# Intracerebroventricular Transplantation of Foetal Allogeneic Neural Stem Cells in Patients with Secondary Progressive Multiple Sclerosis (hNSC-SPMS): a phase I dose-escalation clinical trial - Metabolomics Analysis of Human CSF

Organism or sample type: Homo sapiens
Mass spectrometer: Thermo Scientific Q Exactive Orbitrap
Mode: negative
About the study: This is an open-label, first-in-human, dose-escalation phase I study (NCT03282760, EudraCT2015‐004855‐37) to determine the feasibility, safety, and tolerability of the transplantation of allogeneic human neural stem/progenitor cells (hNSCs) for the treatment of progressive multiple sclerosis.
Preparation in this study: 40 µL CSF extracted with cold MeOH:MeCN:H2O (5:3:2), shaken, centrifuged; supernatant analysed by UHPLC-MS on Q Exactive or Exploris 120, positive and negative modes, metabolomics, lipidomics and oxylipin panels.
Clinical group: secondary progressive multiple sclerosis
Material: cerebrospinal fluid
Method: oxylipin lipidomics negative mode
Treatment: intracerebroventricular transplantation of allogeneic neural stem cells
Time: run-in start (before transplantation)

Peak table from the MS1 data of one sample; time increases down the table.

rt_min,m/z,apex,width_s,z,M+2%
4.16,475.3064,8.7e4,2,1,-
4.16,497.2887,6.1e4,2,-,-
4.16,300.2180,3.1e4,4,-,-
4.17,299.1290,7.0e4,2,-,-
4.17,311.0629,4.6e4,7,-,-
4.17,323.1863,3.3e4,2,-,-
4.17,220.1465,2.6e4,2,-,-
4.18,387.2389,8.0e4,2,-,-
4.18,513.0591,2.9e5,2,1,24
4.18,503.0307,2.9e5,2,1,53
4.18,304.9643,2.0e5,2,-,-
4.18,423.0093,1.9e5,2,1,17
4.18,232.9243,9.7e4,2,-,-
4.18,495.0488,9.1e4,2,1,21
4.18,557.0854,6.0e4,2,1,-
4.18,512.9783,5.7e4,2,-,-
4.18,350.9697,5.4e4,2,-,-
4.18,627.0365,5.2e4,2,1,-
4.18,347.0113,4.5e4,2,-,-
4.18,305.9633,4.3e4,2,-,-
4.18,434.9623,4.0e4,2,-,-
4.18,274.9718,3.6e4,2,-,-
4.18,507.0277,3.3e4,3,1,-
4.18,284.9743,3.2e4,2,-,-
4.18,530.0496,2.6e4,2,-,-
4.18,517.0308,2.5e4,3,-,-
4.18,380.9965,2.3e4,2,-,-
4.18,436.9589,2.3e4,2,-,-
4.18,467.0537,2.2e4,2,-,-
4.18,479.2832,2.1e4,3,-,-
4.18,453.0373,2.1e4,2,-,-
4.19,313.1813,5.4e4,2,-,-
4.20,249.9781,3.1e4,17,-,-
4.20,385.3075,2.5e4,2,-,-
4.20,795.3756,3.0e4,3,-,-
4.20,413.3105,2.2e4,3,-,-
4.21,375.1459,2.0e4,2,-,-
4.22,271.2279,1.5e5,9,1,-
4.22,391.2704,2.8e4,2,-,-
4.22,425.0533,1.4e5,3,1,55
4.22,479.1081,2.5e4,3,-,-
4.22,292.9951,2.3e4,3,-,-
4.23,301.0230,2.9e5,3,-,-
4.23,226.9865,6.6e4,2,-,-
4.23,302.0221,3.3e4,3,-,-
4.23,291.0159,8.9e4,2,-,-
4.23,223.3759,8.8e4,3,-,-
4.23,349.0552,7.5e4,2,1,-
4.23,222.6827,6.5e4,2,-,-
4.23,233.0279,5.3e4,2,-,-
4.23,414.3227,3.6e4,7,-,-
4.23,367.0136,3.3e4,2,-,-
4.23,439.0534,2.9e4,1,-,-
4.23,269.0340,2.4e4,2,-,-
4.24,283.0858,9.2e4,3,-,-
4.25,383.2414,1.5e5,2,1,-
4.25,451.2291,3.0e4,2,-,-
4.25,377.1617,2.6e4,2,-,-
4.25,319.1225,2.3e4,7,-,-
4.25,373.2129,2.2e4,3,-,-
4.26,323.1064,8.7e4,2,-,-
4.26,284.9742,7.4e4,4,-,-
4.26,559.3850,7.1e4,4,1,-
4.26,243.1965,5.0e4,3,-,-
4.26,401.1227,3.7e4,3,-,-
4.26,325.1036,2.9e4,2,-,-
4.26,517.0306,2.5e4,4,-,-
4.26,365.0731,2.4e4,3,-,-
4.27,499.0720,1.9e5,3,1,60
4.27,313.2383,7.1e4,3,1,-
4.27,553.1270,4.3e4,2,-,-
4.28,445.0846,3.1e5,4,1,21
4.28,509.1002,1.4e5,2,1,22
4.28,463.0953,1.4e5,2,1,18
4.28,365.1403,8.6e4,7,1,-
4.28,355.1113,2.1e4,6,-,-
4.29,441.0329,2.8e4,2,-,-
4.29,357.0137,1.4e5,3,1,-
4.29,375.0244,1.3e5,5,1,17
4.29,436.9703,1.1e5,2,1,18
4.29,409.0218,6.3e4,2,1,56
4.29,377.0385,4.2e4,2,-,-
4.29,562.9969,3.8e4,2,-,-
4.29,595.0083,3.5e4,2,-,-
4.29,365.2306,2.8e4,2,-,-
4.29,168.0187,2.6e4,3,-,-
4.29,393.1044,2.3e4,6,-,-
4.29,391.2702,2.1e4,2,-,-
4.30,297.2434,2.6e5,3,1,-
4.30,573.0261,7.2e4,2,1,27
4.30,311.2228,6.7e4,2,-,-
4.30,374.3273,4.1e4,2,-,-
4.30,171.1381,3.5e4,3,-,-
4.30,564.9946,2.8e4,2,-,-
4.30,239.1264,2.6e4,2,-,-
4.30,167.0191,2.3e5,4,-,-
4.30,299.2229,4.5e4,3,-,-
4.30,321.1743,4.0e4,2,-,-
4.30,195.0143,3.0e4,3,-,-
4.30,280.1665,2.4e4,5,-,-
4.30,499.0201,2.2e4,3,-,-
4.31,307.0470,5.3e4,2,-,-
4.31,222.6791,4.2e4,8,-,-
4.31,485.0198,3.6e4,2,1,58
4.32,283.1338,3.8e4,2,-,-
4.32,365.0346,3.5e4,3,-,-
4.32,433.0119,3.1e4,4,1,-
4.32,479.0170,2.5e4,2,-,-
4.32,283.9941,2.1e4,5,-,-
4.33,472.3392,2.6e4,3,-,-
4.33,133.0493,2.0e4,6,-,-
4.34,243.0354,5.0e4,6,-,-
4.34,295.2279,4.2e4,5,-,-
4.34,317.0713,2.0e5,2,-,-
4.34,301.0231,1.9e5,6,-,-
4.34,415.3176,1.9e5,2,1,-
4.34,627.1644,1.3e5,1,1,37
4.34,387.0970,1.1e5,2,-,-
4.34,269.0339,8.3e4,3,-,-
4.34,313.6561,7.2e4,3,-,-
4.34,381.0532,6.3e4,2,1,-
4.34,242.0377,5.9e4,2,-,-
4.34,425.0535,4.8e4,6,1,-
4.34,403.1103,4.5e4,2,-,-
4.34,416.0018,4.3e4,2,1,-
4.34,519.1028,4.2e4,2,-,-
4.34,312.4978,4.2e4,3,-,-
4.34,428.3011,4.1e4,2,-,-
4.34,363.0768,4.1e4,2,-,-
4.34,525.0410,3.8e4,2,1,-
4.34,558.0172,3.1e4,2,-,-
4.34,292.9950,3.1e4,2,-,-
4.34,353.0488,2.7e4,2,-,-
4.34,415.0036,2.6e4,2,-,-
4.34,413.0026,2.5e4,2,-,-
4.34,277.1837,2.4e4,3,-,-
4.34,389.0952,2.1e4,1,-,-
4.35,463.0590,1.3e5,3,1,23
4.35,459.0069,6.3e4,2,-,-
4.35,517.0460,6.3e4,3,1,56
4.35,293.2128,3.3e4,3,-,-
4.35,437.0245,3.2e4,2,-,-
4.35,318.9803,3.0e4,2,-,-
4.35,586.3151,2.9e4,2,-,-
4.35,315.1960,2.8e4,2,-,-
4.35,456.3448,2.5e4,2,-,-
4.35,238.9313,2.1e4,6,-,-
4.35,527.0749,2.8e4,3,-,-
4.36,409.2724,1.0e5,2,1,30
4.36,291.1604,4.1e4,4,-,-
4.37,521.0824,2.7e5,2,1,31
4.37,300.0254,2.5e5,6,-,-
4.37,585.0986,1.1e5,3,1,25
4.37,575.0698,8.4e4,2,1,56
4.37,226.0064,4.0e4,4,-,-
4.37,448.0642,8.1e4,4,-,-
4.37,367.0138,2.9e4,2,-,-
4.38,407.2567,1.2e5,3,-,-
4.39,270.2074,1.1e5,2,-,-
4.40,151.9872,1.2e5,3,-,-
4.40,357.0135,2.8e5,4,1,-
4.40,224.0313,1.6e5,9,-,-
4.40,212.0450,1.3e5,2,-,-
4.40,233.0278,1.3e5,3,-,-
4.40,165.4925,9.3e4,2,-,-
4.40,213.0248,8.9e4,3,-,-
4.40,409.0215,8.5e4,2,-,-
4.40,164.5874,8.3e4,3,-,-
4.40,166.7753,5.9e4,3,-,-
4.41,168.0190,2.3e5,3,-,-
4.41,193.0350,1.6e5,2,-,-
4.41,477.1285,1.4e5,2,-,-
4.41,427.0673,1.4e5,4,-,-
4.41,240.0636,1.2e5,6,-,-
4.41,136.9719,1.2e5,2,-,-
4.41,455.0718,1.2e5,2,-,-
4.41,632.0359,1.1e5,4,-,-
4.41,248.9601,8.9e4,6,-,-
4.41,125.0707,5.5e4,11,-,-
4.41,166.2625,2.8e5,2,-,-
4.41,377.2728,2.2e5,33,1,-
4.41,165.8177,1.6e5,3,-,-
4.41,165.8150,1.5e5,3,-,-
4.41,152.9670,1.4e5,3,-,-
4.41,358.9930,1.3e5,3,-,-
4.41,179.0189,1.1e5,3,-,-
4.41,166.8127,9.5e4,3,-,-
4.41,226.9863,7.5e4,5,-,-
4.41,173.1170,7.1e4,4,-,-
4.41,128.0341,5.6e4,5,-,-
4.42,279.1634,2.2e5,3,-,-
4.42,301.0053,1.3e5,3,-,-
4.42,512.2991,1.2e5,2,-,-
4.42,178.0976,9.9e4,3,-,-
4.42,101.9323,8.4e4,4,-,-
4.42,487.0213,5.7e4,4,-,-
4.42,221.1541,2.5e5,2,-,-
4.42,594.1236,6.1e4,4,-,-
4.42,729.3648,4.9e4,2,-,-
4.42,311.2590,4.2e4,2,-,-
4.43,103.0385,1.7e5,8,-,-
4.43,241.1805,6.4e4,2,-,-
4.43,250.1446,1.3e5,2,-,-
4.43,349.2358,6.6e4,2,-,-
4.44,377.1614,6.4e4,2,-,-
4.44,203.0594,4.7e4,2,-,-
4.44,283.2641,3.4e4,3,-,-
4.44,359.0108,3.4e4,1,-,-
4.44,414.3223,3.2e4,2,-,-
4.44,158.8922,2.8e4,2,-,-
4.44,133.0494,3.8e4,2,-,-
4.44,492.3543,3.6e4,1,-,-
4.45,645.0658,2.4e5,4,1,42
4.45,635.0366,1.4e5,2,1,58
4.45,583.4325,8.9e4,4,-,-
4.45,523.0616,8.3e4,2,1,-
4.45,409.2722,4.7e4,2,-,-
4.45,223.3749,3.5e4,1,-,-
4.45,160.8917,3.2e4,2,-,-
4.45,105.0443,3.2e4,2,-,-
4.45,216.1236,3.1e4,2,-,-
4.45,138.0548,2.9e4,2,-,-
4.47,388.2847,2.1e5,3,1,-
4.47,361.0810,1.2e5,3,-,-
4.47,558.9892,3.9e4,3,-,-
4.47,488.1074,9.7e4,4,-,-
4.47,431.1236,7.4e4,4,-,-
4.47,168.1020,2.9e4,11,-,-
4.48,208.9751,2.3e5,3,-,-
4.48,761.1499,2.0e5,2,-,-
4.48,465.0550,1.8e5,2,-,-
4.48,689.1109,1.8e5,2,1,49
4.48,762.1498,1.7e5,2,-,-
4.48,527.0194,1.6e5,2,1,-
4.48,763.1494,1.3e5,2,-,-
4.48,717.1049,1.2e5,2,1,-
4.48,507.1389,1.2e5,3,-,-
4.48,491.0895,1.1e5,2,-,-
4.48,667.0474,8.3e4,2,-,-
4.48,287.0442,8.3e4,3,-,-
4.48,489.1096,7.8e4,2,-,-
4.48,478.0901,7.3e4,3,-,-
4.48,302.0225,6.6e4,2,-,-
4.48,233.9238,6.5e4,2,-,-
4.48,348.0099,6.4e4,2,-,-
4.48,634.0148,6.0e4,3,-,-
4.48,530.0039,5.8e4,3,-,-
4.48,641.1075,5.6e4,2,-,-
4.48,474.0939,5.3e4,3,-,-
4.48,739.0873,4.8e4,2,-,-
4.48,185.0813,4.1e4,3,-,-
4.48,350.9702,2.8e5,2,-,-
4.48,388.2716,2.7e5,3,-,-
4.48,701.2522,2.6e5,3,1,36
4.48,226.9862,2.3e5,3,-,-
4.48,452.0718,2.2e5,3,1,-
4.48,301.0056,2.0e5,3,-,-
4.48,465.0920,2.0e5,3,1,-
4.48,477.0928,2.0e5,3,-,-
4.48,539.0936,1.9e5,2,1,36
4.48,305.9635,1.9e5,2,-,-
4.48,503.0686,1.8e5,3,1,-
4.48,376.0415,1.8e5,5,-,-
4.48,274.9715,1.7e5,2,-,-
4.48,433.0127,1.7e5,3,-,-
4.48,180.9722,1.2e5,5,-,-
4.48,434.1300,1.2e5,3,-,-
4.48,306.9610,1.2e5,2,-,-
4.48,483.0594,1.1e5,3,-,-
4.48,473.0290,9.6e4,2,-,-
4.48,244.9971,9.2e4,3,-,-
4.48,501.0509,8.7e4,4,-,-
4.48,467.0549,8.3e4,2,-,-
4.48,525.0560,6.4e4,5,-,-
4.48,505.0512,6.4e4,8,-,-
4.48,668.0480,6.0e4,2,-,-
4.48,102.7793,5.8e4,3,-,-
4.48,102.9554,5.7e4,5,-,-
4.48,360.9715,5.6e4,2,-,-
4.48,388.8657,5.1e4,3,-,-
4.48,443.0123,5.0e4,4,-,-
4.48,519.1401,5.0e4,2,-,-
4.48,303.0021,4.7e4,2,-,-
4.48,227.9857,4.3e4,2,-,-
4.48,465.0734,4.1e4,3,-,-
4.48,104.9524,2.9e4,4,-,-
4.49,302.9852,1.1e5,2,-,-
4.49,457.0510,1.1e5,3,1,-
4.49,363.0420,1.1e5,3,-,-
4.49,417.0705,1.1e5,3,-,-
4.49,525.0390,1.1e5,3,1,-
4.49,487.0537,1.0e5,3,-,-
4.49,615.3540,9.9e4,1,-,-
4.49,469.0432,7.7e4,3,-,-
4.49,380.1590,7.1e4,7,-,-
4.49,128.9583,6.0e4,3,-,-
4.49,507.1035,5.8e4,2,-,-
4.49,347.1501,1.1e5,2,-,-
4.49,171.0265,7.8e4,12,-,-
4.49,569.0667,7.2e4,3,-,-
4.49,320.0340,6.9e4,3,-,-
4.49,669.2476,6.0e4,1,-,-
4.49,314.1678,3.5e4,8,-,-
4.50,266.9627,6.3e4,4,-,-
4.50,447.1438,4.2e4,3,-,-
4.50,523.0613,1.5e5,2,1,-
4.50,451.0227,6.7e4,2,1,-
4.50,447.0815,3.5e4,4,-,-
4.50,131.0336,3.1e4,7,-,-
4.50,559.9872,2.9e4,2,-,-
4.50,171.0655,2.0e4,19,-,-
4.51,379.1558,2.8e5,7,-,-
4.51,313.2382,6.9e4,2,-,-
4.51,369.1269,5.4e4,6,-,-
4.51,323.1686,3.2e4,3,-,-
4.51,183.0108,2.8e4,6,-,-
4.51,185.0812,2.3e4,18,-,-
4.51,729.4787,4.5e4,2,-,-
4.51,143.0451,4.5e4,19,-,-
4.51,416.3370,4.0e4,2,-,-
4.51,155.0815,3.7e4,19,-,-
4.51,358.0145,2.9e4,2,-,-
4.51,215.0092,2.4e4,19,-,-
4.51,118.9256,2.4e4,19,-,-
4.51,389.2536,2.1e4,2,-,-
4.51,257.2120,2.1e4,5,-,-
4.52,447.0640,2.5e5,5,1,-
4.52,103.0386,1.2e5,20,-,-
4.52,538.3148,1.0e5,4,1,-
4.52,493.0700,4.8e4,3,-,-
4.52,463.0771,3.9e4,3,-,-
4.52,142.0498,2.0e4,18,-,-
4.53,409.0215,9.0e4,2,-,-
4.53,423.0444,3.7e4,3,-,-
4.53,313.0430,3.2e4,7,-,-
4.53,117.0179,2.2e4,6,-,-
4.53,529.3054,4.2e4,3,-,-
4.54,397.2262,3.0e5,3,1,-
4.54,588.3305,8.0e4,3,1,-
4.54,414.3221,4.5e4,3,-,-
4.54,465.2141,2.0e4,3,-,-
4.54,421.2265,1.8e5,3,1,-
4.54,485.2786,7.3e4,2,1,-
4.54,345.1319,5.5e4,3,-,-
4.54,227.0040,2.6e4,7,-,-
4.54,327.0941,2.5e4,3,-,-
4.54,133.0395,2.5e4,18,-,-
4.55,441.2525,1.5e5,3,1,-
4.55,141.0658,3.1e4,19,-,-
4.55,249.9780,2.5e4,18,-,-
4.55,112.0390,2.2e4,18,-,-
4.56,341.2695,6.3e4,3,-,-
4.56,150.0662,6.0e4,19,-,-
4.56,525.0399,4.4e4,2,1,-
4.56,159.8928,4.1e4,19,-,-
4.56,125.0708,2.8e4,19,-,-
4.56,173.0809,2.6e4,18,-,-
4.56,204.9398,2.1e4,17,-,-
4.56,132.9222,2.1e4,18,-,-
4.56,789.4230,2.1e4,4,-,-
4.56,612.3307,1.6e5,2,1,-
4.56,463.2338,5.3e4,19,-,-
4.56,121.0394,3.5e4,18,-,-
4.56,194.0763,3.3e4,2,-,-
4.56,138.0549,3.0e4,19,-,-
4.56,182.0814,2.8e4,17,-,-
4.56,153.1022,2.4e4,19,-,-
4.56,385.2597,2.1e4,3,-,-
4.57,564.3306,2.2e5,2,1,-
4.57,160.8917,4.4e4,19,-,-
4.57,485.0201,3.3e4,3,-,-
4.57,632.3178,2.8e4,2,-,-
4.58,128.0340,3.0e4,18,-,-
4.58,407.2569,1.7e5,2,1,25
4.58,619.2888,4.0e4,3,-,-
4.58,203.0595,3.3e4,19,-,-
4.58,158.8921,2.7e4,19,-,-
4.58,179.0555,2.7e4,3,-,-
4.58,405.0349,2.3e4,3,-,-
4.59,409.2726,9.1e4,2,1,33
4.59,157.0860,4.5e4,20,-,-
4.60,297.2435,1.4e5,4,1,-
4.60,523.0619,6.5e4,2,1,26
4.60,120.0554,5.2e4,18,-,-
4.60,583.4330,3.2e4,3,-,-
4.60,373.1632,3.0e4,5,-,-
4.60,305.1758,2.0e5,8,1,-
4.60,295.2279,4.7e4,4,-,-
4.60,149.0709,3.4e4,20,-,-
4.61,307.0472,4.3e4,4,-,-
4.61,503.2862,3.0e4,2,-,-
4.61,291.0161,2.3e4,6,-,-
4.62,233.0280,3.4e4,4,-,-
4.62,199.1697,2.3e4,6,-,-
4.62,315.0580,3.1e5,3,-,-
4.62,300.0429,9.0e4,3,-,-
4.62,656.3184,4.8e4,3,1,-
4.62,317.0541,3.9e4,3,-,-
4.62,301.0405,3.5e4,3,-,-
4.62,407.1455,3.3e4,2,-,-
